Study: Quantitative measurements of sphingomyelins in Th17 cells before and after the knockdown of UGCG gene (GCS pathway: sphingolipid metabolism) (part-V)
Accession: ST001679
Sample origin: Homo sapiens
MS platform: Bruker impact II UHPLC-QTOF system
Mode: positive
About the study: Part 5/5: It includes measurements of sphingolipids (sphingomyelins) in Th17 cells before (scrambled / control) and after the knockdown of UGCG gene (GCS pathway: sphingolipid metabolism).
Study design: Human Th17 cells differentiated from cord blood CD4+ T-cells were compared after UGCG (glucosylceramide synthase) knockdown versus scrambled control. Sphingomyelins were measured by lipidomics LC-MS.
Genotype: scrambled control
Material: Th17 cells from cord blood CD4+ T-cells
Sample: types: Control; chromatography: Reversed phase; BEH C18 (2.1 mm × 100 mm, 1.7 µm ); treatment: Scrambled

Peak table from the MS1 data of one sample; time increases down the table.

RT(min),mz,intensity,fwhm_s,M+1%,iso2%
6.97,831.687,1.4e3,7,-,-
6.97,400.326,1.2e3,6,-,-
6.97,677.496,1.1e3,13,-,-
6.97,757.632,1.0e3,9,-,-
6.97,694.461,9.1e2,17,-,-
6.97,341.303,8.4e2,4,-,-
6.98,667.502,2.0e3,6,54,-
6.98,782.599,1.4e3,10,-,-
6.98,778.564,8.3e2,5,-,-
6.99,313.270,5.0e3,5,27,-
6.99,777.362,1.6e3,4,-,-
6.99,793.337,1.4e3,4,-,-
6.99,797.440,1.2e3,5,-,-
6.99,695.551,1.1e3,10,63,-
6.99,919.453,1.0e3,4,69,71
6.99,774.535,8.6e2,4,-,-
6.99,894.329,8.2e2,3,-,-
6.99,651.528,7.6e2,7,-,-
6.99,840.473,7.5e2,3,-,-
7.00,832.406,4.2e3,5,66,59
7.00,1054.637,3.5e3,4,84,66
7.00,860.320,2.9e3,4,84,69
7.00,831.348,2.8e3,4,39,48
7.00,951.477,2.8e3,4,62,96
7.00,790.554,2.3e3,41,-,-
7.00,868.672,2.2e3,7,50,-
7.00,829.443,2.1e3,4,83,81
7.00,866.520,2.0e3,5,65,70
7.00,829.349,2.0e3,5,44,-
7.00,782.463,1.8e3,4,57,53
7.00,933.467,1.6e3,5,79,87
7.00,833.316,1.4e3,3,-,-
7.00,805.443,1.4e3,4,59,55
7.00,569.506,1.3e3,5,-,-
7.00,937.464,1.3e3,5,62,52
7.00,795.337,1.1e3,3,-,-
7.00,841.332,1.0e3,3,-,-
7.00,791.428,9.2e2,3,-,-
7.00,1118.558,9.0e2,4,-,-
7.00,711.529,8.9e2,5,-,-
7.00,895.476,8.1e2,3,-,-
7.00,896.326,7.7e2,2,-,-
7.00,842.657,5.6e3,6,57,19
7.00,756.585,4.0e3,6,42,22
7.00,777.412,2.5e3,5,56,52
7.00,752.551,2.3e3,5,57,-
7.00,893.477,1.1e3,3,-,-
7.00,839.334,1.0e3,3,-,-
7.00,798.448,1.0e3,3,-,-
7.00,894.687,9.2e2,7,-,-
7.00,795.629,9.1e2,4,-,-
7.00,865.325,8.0e2,3,-,-
7.00,796.449,7.7e2,3,-,-
7.00,355.259,7.7e2,15,-,-
7.01,954.714,1.2e3,4,-,-
7.02,972.724,2.5e3,4,57,-
7.02,783.604,8.8e2,6,-,-
7.03,701.507,2.0e3,12,55,-
7.03,664.582,1.9e3,4,51,-
7.03,804.604,9.5e2,87,-,-
7.03,994.708,8.5e2,3,-,-
7.04,685.513,1.9e3,5,58,-
7.04,669.538,1.3e3,4,-,-
7.04,680.577,1.2e3,11,-,-
7.04,595.445,8.8e2,4,-,-
7.04,425.361,7.9e2,2,-,-
7.05,706.588,1.6e3,7,-,-
7.05,352.243,9.8e2,108,-,-
7.05,753.538,9.2e2,9,-,-
7.06,732.583,3.0e3,9,55,-
7.06,727.522,1.5e3,11,56,-
7.06,717.556,8.2e2,12,-,-
7.06,308.049,8.2e2,5,-,-
7.06,637.464,7.8e2,3,-,-
7.06,289.254,7.8e2,7,-,-
7.06,276.193,7.5e2,6,-,-
7.07,966.216,1.6e3,4,84,87
7.07,431.237,8.5e2,48,-,-
7.08,628.597,2.9e3,4,51,-
7.08,602.568,2.6e3,5,36,-
7.08,589.400,1.7e3,4,-,-
7.08,726.619,1.1e3,12,-,-
7.08,716.529,8.5e2,12,-,-
7.08,571.425,8.3e2,34,-,-
7.08,284.292,8.2e2,27,-,-
7.08,957.742,8.1e2,3,75,-
7.09,873.261,3.4e3,4,83,71
7.09,747.549,2.1e3,16,64,36
7.09,668.590,1.8e3,5,58,-
7.09,684.565,1.5e3,4,47,-
7.09,745.589,1.4e3,11,-,-
7.09,946.711,1.4e3,4,54,-
7.09,646.607,1.2e3,8,-,-
7.09,711.529,1.0e3,7,-,-
7.09,551.381,8.2e2,6,-,-
7.10,839.694,6.1e3,5,53,19
7.10,706.570,3.5e3,4,51,-
7.10,813.595,3.5e3,5,51,26
7.10,621.479,1.1e3,7,-,-
7.10,708.527,9.6e2,9,-,-
